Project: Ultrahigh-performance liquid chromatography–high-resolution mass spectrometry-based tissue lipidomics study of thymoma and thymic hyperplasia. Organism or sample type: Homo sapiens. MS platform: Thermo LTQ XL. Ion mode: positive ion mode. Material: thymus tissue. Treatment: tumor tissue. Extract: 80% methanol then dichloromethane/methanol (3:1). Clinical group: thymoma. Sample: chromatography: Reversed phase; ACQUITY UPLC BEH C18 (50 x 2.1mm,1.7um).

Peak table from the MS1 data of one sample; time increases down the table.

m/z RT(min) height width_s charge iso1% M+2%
384.337 15.22 2.8e4 23 - - -
647.557 15.22 1.9e4 13 1 54 -
200.062 15.22 1.0e4 19 - - -
660.665 15.24 5.8e4 8 1 46 -
720.649 15.24 9.8e3 8 1 51 -
883.732 15.24 8.7e3 14 1 49 -
656.630 15.25 1.0e4 12 1 54 -
679.707 15.27 6.2e4 10 1 39 7
608.633 15.27 4.8e4 6 1 34 -
383.331 15.27 2.9e4 8 - - -
1017.988 15.27 1.4e4 12 1 53 -
200.064 15.27 1.1e4 24 - - -
812.653 15.28 2.1e4 12 1 51 -
684.612 15.28 1.9e4 37 1 43 -
846.291 15.28 1.6e4 16 - - -
634.635 15.28 1.0e4 8 - - -
898.725 15.30 3.0e4 14 1 48 17
338.330 15.32 1.0e4 16 - - -
872.709 15.33 2.3e4 14 1 55 -
847.292 15.33 1.2e4 13 1 63 36
922.725 15.33 1.0e4 8 - - -
736.644 15.35 1.3e4 8 1 49 -
762.659 15.37 9.7e3 17 - - -
682.612 15.38 1.2e4 15 1 64 -
676.659 15.38 1.1e4 13 - - -
695.701 15.38 1.0e4 8 1 53 -
930.774 15.40 1.2e4 27 1 55 -
437.344 15.40 9.1e3 64 - - -
170.066 15.43 5.0e4 132 - - -
189.097 15.45 2.9e4 109 - - -
904.759 15.45 1.9e4 35 1 54 -
198.196 15.45 1.3e4 6 - - -
830.661 15.45 1.3e4 7 1 48 -
906.774 15.45 1.3e4 49 - - -
200.066 15.45 1.0e4 7 - - -
934.806 15.45 9.6e3 32 - - -
933.793 15.45 8.9e3 37 - - -
989.803 15.46 2.5e4 8 1 78 19
205.075 15.46 1.8e4 77 - - -
965.803 15.58 3.0e4 10 1 56 18
914.780 15.58 9.4e3 32 - - -
940.794 15.59 8.6e3 13 - - -
882.734 15.61 8.8e4 6 1 56 15
384.324 15.61 8.7e3 44 - - -
429.391 15.63 9.6e3 27 - - -
367.336 15.64 2.3e4 9 1 26 -
862.748 15.66 1.2e4 31 - - -
892.738 15.66 1.1e4 17 - - -
889.767 15.66 1.1e4 15 - - -
200.062 15.66 8.4e3 13 - - -
920.310 15.68 2.1e4 18 - - -
121.120 15.68 1.0e4 18 - - -
429.397 15.69 1.8e4 8 - - -
712.644 15.71 2.3e4 17 1 40 15
636.664 15.72 3.8e4 7 1 32 7
436.341 15.74 2.8e4 85 - - -
738.659 15.74 2.2e4 13 1 39 -
921.310 15.74 1.9e4 12 1 66 -
338.331 15.74 1.5e4 18 - - -
888.764 15.74 1.4e4 31 - - -
765.678 15.74 1.4e4 9 - - -
792.707 15.76 1.2e4 13 - - -
138.055 15.79 9.3e4 38 1 4 -
764.675 15.79 3.1e4 14 - - -
790.690 15.79 2.1e4 16 1 54 -
680.596 15.79 1.1e4 8 1 39 -
917.798 15.79 9.9e3 44 - - -
324.217 15.79 8.6e3 69 - - -
816.706 15.81 3.8e4 13 1 45 -
844.737 15.81 1.4e4 11 1 44 -
384.336 15.84 2.4e4 27 - - -
967.818 15.87 3.5e4 12 1 59 19
916.795 15.87 1.8e4 42 - - -
942.808 15.87 9.6e3 14 - - -
842.722 15.89 2.1e4 19 1 67 -
968.769 15.89 1.2e4 6 1 66 -
752.675 15.90 1.2e4 27 - - -
885.672 15.94 3.0e4 10 1 59 15
864.764 15.94 1.8e4 28 1 58 -
901.645 15.94 1.5e4 13 1 54 -
918.753 15.94 1.3e4 15 1 64 -
941.802 15.94 9.0e3 13 - - -
198.192 15.95 1.3e4 13 - - -
200.061 15.95 8.8e3 8 - - -
890.780 15.97 3.6e4 27 1 56 -
868.738 15.97 3.4e4 17 - - -
919.813 15.97 1.8e4 33 - - -
995.330 15.99 2.2e4 15 1 62 41
994.329 15.99 1.9e4 13 - - -
899.708 15.99 9.5e3 13 1 62 -
944.769 16.00 3.0e4 15 1 69 21
198.193 16.00 1.3e4 5 - - -
869.740 16.02 1.9e4 17 - - -
790.669 16.07 8.5e3 7 - - -
779.693 16.07 8.4e3 22 - - -
198.188 16.12 1.4e4 4 - - -
429.391 16.12 1.1e4 24 - - -
200.063 16.12 8.9e3 11 - - -
766.692 16.13 8.1e4 14 - - -
740.675 16.13 3.5e4 18 1 45 10
